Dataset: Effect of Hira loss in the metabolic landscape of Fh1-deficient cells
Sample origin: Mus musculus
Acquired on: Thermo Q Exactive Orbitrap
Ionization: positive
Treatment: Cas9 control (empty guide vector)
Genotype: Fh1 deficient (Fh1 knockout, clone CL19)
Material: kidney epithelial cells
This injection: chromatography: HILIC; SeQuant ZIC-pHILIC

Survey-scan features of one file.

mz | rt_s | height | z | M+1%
202.180 | 303 | 2.0e5 | - | -
145.985 | 303 | 2.0e5 | - | -
180.102 | 305 | 3.0e5 | - | -
224.092 | 305 | 2.0e5 | - | -
486.280 | 306 | 4.0e5 | - | -
250.988 | 306 | 2.1e5 | - | -
271.165 | 307 | 2.9e5 | - | -
686.200 | 307 | 2.2e5 | - | -
129.102 | 308 | 4.2e5 | - | -
79.021 | 309 | 2.2e6 | - | -
188.958 | 309 | 4.9e5 | - | -
112.050 | 311 | 5.1e5 | - | -
182.048 | 311 | 4.4e5 | - | -
194.048 | 311 | 4.1e5 | - | -
200.173 | 311 | 2.2e5 | - | -
265.165 | 311 | 2.2e5 | - | -
455.180 | 312 | 9.0e5 | 1 | 21
147.076 | 312 | 2.5e5 | - | -
205.118 | 312 | 2.2e5 | - | -
210.134 | 312 | 2.2e5 | - | -
414.259 | 313 | 5.0e5 | - | -
425.177 | 313 | 4.5e5 | - | -
261.159 | 313 | 2.8e5 | - | -
148.097 | 314 | 2.0e6 | - | -
204.134 | 314 | 5.2e5 | - | -
98.984 | 315 | 4.5e5 | - | -
261.144 | 315 | 2.0e5 | - | -
98.983 | 316 | 2.8e5 | - | -
300.201 | 318 | 2.3e5 | - | -
359.184 | 318 | 2.2e5 | - | -
88.076 | 319 | 1.9e6 | - | -
190.050 | 319 | 2.2e5 | - | -
227.114 | 320 | 3.2e5 | - | -
204.087 | 320 | 2.9e5 | - | -
118.080 | 320 | 2.4e5 | - | -
187.097 | 321 | 2.1e5 | - | -
127.050 | 323 | 3.1e5 | - | -
211.108 | 323 | 2.0e5 | - | -
118.080 | 325 | 4.8e5 | - | -
177.087 | 325 | 2.1e5 | - | -
166.107 | 327 | 2.0e6 | - | -
130.159 | 327 | 1.2e6 | - | -
212.109 | 327 | 7.9e5 | - | -
186.222 | 327 | 7.8e5 | - | -
157.170 | 327 | 6.7e5 | - | -
168.069 | 327 | 5.7e5 | - | -
203.139 | 327 | 5.2e5 | - | -
125.107 | 327 | 3.8e5 | - | -
227.139 | 327 | 3.2e5 | - | -
178.122 | 327 | 3.1e5 | - | -
161.092 | 327 | 3.1e5 | - | -
165.102 | 327 | 3.0e5 | - | -
184.073 | 327 | 2.9e5 | - | -
170.081 | 327 | 2.7e5 | - | -
199.180 | 327 | 2.6e5 | - | -
149.071 | 327 | 2.5e5 | - | -
144.102 | 327 | 2.4e5 | - | -
205.037 | 327 | 2.4e5 | - | -
155.081 | 327 | 2.3e5 | - | -
461.138 | 327 | 2.2e5 | - | -
240.170 | 327 | 2.1e5 | - | -
172.133 | 327 | 2.1e5 | - | -
209.129 | 327 | 2.0e5 | - | -
122.096 | 327 | 2.0e5 | - | -
139.015 | 327 | 2.0e5 | - | -
212.084 | 328 | 2.0e6 | - | -
444.086 | 328 | 9.1e5 | - | -
198.124 | 328 | 4.0e5 | - | -
174.149 | 328 | 2.6e5 | - | -
281.149 | 328 | 2.0e5 | - | -
329.173 | 329 | 1.3e6 | - | -
118.081 | 329 | 1.3e6 | - | -
357.201 | 329 | 6.9e5 | - | -
212.115 | 329 | 3.1e5 | - | -
225.123 | 329 | 2.3e5 | - | -
154.086 | 329 | 2.1e5 | - | -
336.147 | 330 | 5.6e5 | - | -
521.285 | 330 | 2.6e5 | - | -
357.221 | 330 | 2.4e5 | - | -
505.275 | 330 | 2.1e5 | - | -
224.112 | 330 | 2.0e5 | - | -
358.233 | 330 | 2.0e5 | - | -
380.173 | 332 | 9.0e5 | - | -
445.090 | 332 | 2.1e5 | - | -
244.133 | 333 | 2.7e5 | - | -
330.177 | 333 | 2.1e5 | - | -
202.107 | 334 | 2.3e5 | - | -
128.143 | 334 | 2.2e5 | - | -
332.170 | 334 | 2.2e5 | - | -
130.086 | 335 | 1.8e6 | - | -
501.299 | 335 | 1.0e6 | - | -
446.083 | 335 | 9.1e5 | 1 | 11
430.254 | 335 | 3.7e5 | - | -
126.131 | 335 | 3.3e5 | - | -
461.228 | 335 | 2.4e5 | - | -
118.082 | 336 | 1.5e6 | - | -
228.123 | 336 | 1.2e6 | 1 | 18
356.217 | 336 | 1.2e6 | - | -
396.168 | 336 | 8.2e5 | - | -
505.221 | 336 | 8.1e5 | 1 | 26
